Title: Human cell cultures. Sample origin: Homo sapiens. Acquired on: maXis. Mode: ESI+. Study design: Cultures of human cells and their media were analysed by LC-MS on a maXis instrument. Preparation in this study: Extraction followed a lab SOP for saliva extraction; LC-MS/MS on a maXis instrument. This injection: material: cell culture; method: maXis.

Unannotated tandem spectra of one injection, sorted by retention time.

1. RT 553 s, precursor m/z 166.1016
85.043   22, 124.084   22, 149.014   21, 149.055   23, 166.100   100

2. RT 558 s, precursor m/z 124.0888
84.063   2, 124.087   100

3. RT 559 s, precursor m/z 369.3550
125.092   67, 139.148   54, 156.986   41, 170.150   66, 171.907   37, 191.187   93, 195.084   63, 195.970   62, 206.203   68, 248.831   42, 251.117   82, 293.169   81, 351.293   27, 367.160   31, 367.333   100

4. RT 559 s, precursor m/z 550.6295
182.096   9, 268.258   11, 269.263   10, 282.279   7, 283.282   12, 296.302   14, 297.309   6, 298.343   12, 305.139   8, 306.146   8, 381.178   6, 479.877   2, 507.347   7, 548.375   8, 548.601   6, 550.630   100

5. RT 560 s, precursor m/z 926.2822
223.062   21, 267.003   20, 282.055   23, 285.011   22, 297.080   24, 299.060   52, 300.063   19, 341.019   24, 342.016   17, 355.070   94, 356.074   38, 357.062   20, 359.026   34, 371.101   100, 372.098   31, 373.100   27, 429.094   28, 431.083   22, 445.122   36, 446.121   17, 922.006   27, 923.006   35

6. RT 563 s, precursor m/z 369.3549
97.099   69, 105.071   56, 107.090   72, 111.079   36, 111.111   61, 124.119   49, 133.134   21, 136.118   66, 147.114   66, 151.073   64, 159.128   61, 181.081   62, 195.970   56, 213.976   77, 215.165   11, 229.193   81, 243.207   100, 247.237   34, 253.923   58, 268.979   49, 295.153   10, 329.132   32

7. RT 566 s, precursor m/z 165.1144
125.107   6, 165.112   100

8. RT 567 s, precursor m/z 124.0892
83.057   1, 124.088   100

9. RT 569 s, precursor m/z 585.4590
210.952   80, 253.132   82, 270.831   79, 272.911   52, 293.175   56, 300.300   63, 307.147   75, 325.138   54, 329.174   72, 357.221   95, 360.303   100, 413.967   58, 481.394   62, 529.336   55, 529.409   54, 541.474   92, 558.017   71, 559.015   58, 582.261   51, 583.308   23, 583.476   74

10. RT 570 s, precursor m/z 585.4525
110.105   23, 183.095   6, 183.138   5, 197.083   21, 251.030   15, 272.919   26, 282.275   17, 283.264   14, 355.164   16, 453.323   9, 469.345   13, 506.815   13, 521.424   12, 537.538   21, 539.417   25, 583.366   12, 585.448   100

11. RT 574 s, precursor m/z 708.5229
251.044   9, 273.261   11, 327.085   8, 339.201   10, 340.291   9, 365.202   9, 383.151   13, 389.222   13, 439.203   12, 440.213   26, 495.268   40, 497.250   10, 551.330   46, 552.326   15, 607.388   22, 608.391   15, 662.470   11, 663.458   80, 664.454   13, 705.492   9, 706.481   16, 708.515   100

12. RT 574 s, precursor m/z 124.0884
107.057   6, 124.089   100

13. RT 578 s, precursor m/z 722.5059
255.287   6, 327.081   12, 333.041   6, 361.150   7, 369.353   9, 384.145   6, 439.196   8, 439.233   10, 459.240   12, 479.262   10, 495.266   24, 551.323   18, 553.335   11, 603.511   6, 607.388   32, 663.450   65, 663.525   9, 664.445   11, 685.436   100, 719.587   5, 720.755   7, 722.507   6

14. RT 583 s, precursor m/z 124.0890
123.092   12, 123.968   3, 124.043   3, 124.089   100

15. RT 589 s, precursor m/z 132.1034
86.098   24, 101.009   11, 132.101   100

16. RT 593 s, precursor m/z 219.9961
90.977   100, 137.095   12, 139.849   8, 173.992   12, 174.067   15, 178.129   24, 179.102   16, 197.990   18

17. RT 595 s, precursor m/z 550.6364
111.085   10, 178.908   9, 226.010   11, 237.985   16, 242.018   9, 298.341   14, 377.225   7, 383.124   7, 422.765   11, 547.222   8, 550.637   100

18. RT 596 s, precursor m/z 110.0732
109.078   66, 110.074   100

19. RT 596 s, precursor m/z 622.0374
81.006   11, 200.942   10, 236.941   12, 250.912   12, 290.939   23, 303.949   16, 309.958   13, 317.866   10, 321.164   16, 329.991   12, 331.940   12, 357.873   11, 371.018   11, 451.796   11, 476.267   11, 483.091   18, 484.924   11, 539.999   13, 540.039   11, 549.099   11, 556.893   11, 622.034   100

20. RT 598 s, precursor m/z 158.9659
75.973   26, 96.976   30, 97.971   20, 99.938   36, 99.978   30, 111.953   41, 112.961   48, 117.959   100, 128.965   17, 131.977   19, 135.970   18, 139.966   22, 140.968   33, 140.997   21, 141.959   86, 148.965   29

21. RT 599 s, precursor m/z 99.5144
78.003   5, 79.003   7, 83.999   7, 86.935   5, 87.005   15, 88.006   61, 89.004   19, 90.007   13, 91.011   16, 96.011   7, 97.011   100, 97.939   7, 98.008   9

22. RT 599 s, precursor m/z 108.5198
77.006   22, 87.006   39, 87.097   6, 92.948   6, 95.015   33, 98.014   100

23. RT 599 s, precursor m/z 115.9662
92.945   4, 98.965   5, 115.965   100

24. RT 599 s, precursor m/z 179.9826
95.976   22, 106.981   25, 112.967   20, 116.947   46, 128.963   27, 129.980   21, 139.962   46, 140.946   20, 143.970   19, 144.068   6, 146.978   15, 155.940   25, 157.979   100, 159.965   10, 161.969   34, 163.962   23

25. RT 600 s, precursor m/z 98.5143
81.937   9, 82.997   10, 86.008   11, 87.006   100, 88.004   31, 88.023   10, 88.954   5, 90.012   11, 91.992   11, 96.009   53, 97.011   34

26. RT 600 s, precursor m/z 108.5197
87.005   100, 89.002   15, 98.018   36, 99.017   20, 105.017   16

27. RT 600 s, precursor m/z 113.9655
90.947   9, 99.031   4, 99.122   2, 113.965   100

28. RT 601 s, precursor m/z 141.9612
88.932   21, 89.945   21, 90.952   44, 97.970   66, 101.954   23, 107.946   28, 113.964   34, 115.966   30, 127.975   15, 130.966   33, 131.952   12, 133.956   26, 133.970   38, 141.961   100
